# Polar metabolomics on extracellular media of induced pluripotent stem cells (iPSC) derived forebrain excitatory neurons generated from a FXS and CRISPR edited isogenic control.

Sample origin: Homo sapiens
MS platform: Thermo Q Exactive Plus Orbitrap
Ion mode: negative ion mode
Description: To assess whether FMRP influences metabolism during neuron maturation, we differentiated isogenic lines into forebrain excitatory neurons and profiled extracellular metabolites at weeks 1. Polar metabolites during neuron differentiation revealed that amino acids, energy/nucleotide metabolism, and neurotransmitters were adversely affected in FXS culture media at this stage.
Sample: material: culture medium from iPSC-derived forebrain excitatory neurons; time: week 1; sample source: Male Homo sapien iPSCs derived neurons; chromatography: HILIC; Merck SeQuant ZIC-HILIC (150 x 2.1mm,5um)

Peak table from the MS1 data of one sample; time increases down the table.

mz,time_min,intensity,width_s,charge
240.100,9.17,3.7e4,3,-
227.068,9.17,3.7e4,4,-
196.935,9.17,3.7e4,22,-
136.014,9.17,3.7e4,6,-
231.100,9.17,3.6e4,4,-
281.116,9.17,3.6e4,3,-
256.084,9.17,3.5e4,3,-
168.041,9.17,3.5e4,6,-
141.066,9.17,3.5e4,25,-
221.068,9.17,3.4e4,4,-
226.084,9.17,3.3e4,4,-
141.030,9.17,3.2e4,6,-
180.041,9.17,3.2e4,7,-
194.056,9.17,3.1e4,7,-
167.107,9.17,3.1e4,16,-
268.095,9.17,3.1e4,6,-
246.930,9.17,3.1e4,22,-
236.094,9.17,3.0e4,4,-
234.100,9.17,3.0e4,6,-
96.976,9.19,9.9e4,161,-
194.905,9.22,6.8e4,36,-
276.073,9.22,3.5e4,10,-
316.065,9.22,5.3e4,13,1
156.942,9.24,9.1e4,29,-
222.915,9.24,5.1e4,24,-
234.035,9.24,4.1e4,24,-
148.961,9.24,4.1e4,26,-
180.957,9.26,5.9e4,26,-
240.871,9.26,4.5e4,30,-
274.105,9.26,3.8e4,9,-
158.126,9.26,3.3e4,25,-
215.093,9.29,4.7e4,39,-
164.065,9.29,4.5e4,6,-
264.101,9.29,4.5e4,6,-
192.077,9.29,3.8e4,9,-
227.105,9.29,3.6e4,11,-
232.925,9.29,3.3e4,46,-
208.062,9.29,3.0e4,6,-
111.019,9.31,2.1e5,15,-
162.959,9.31,1.2e5,31,-
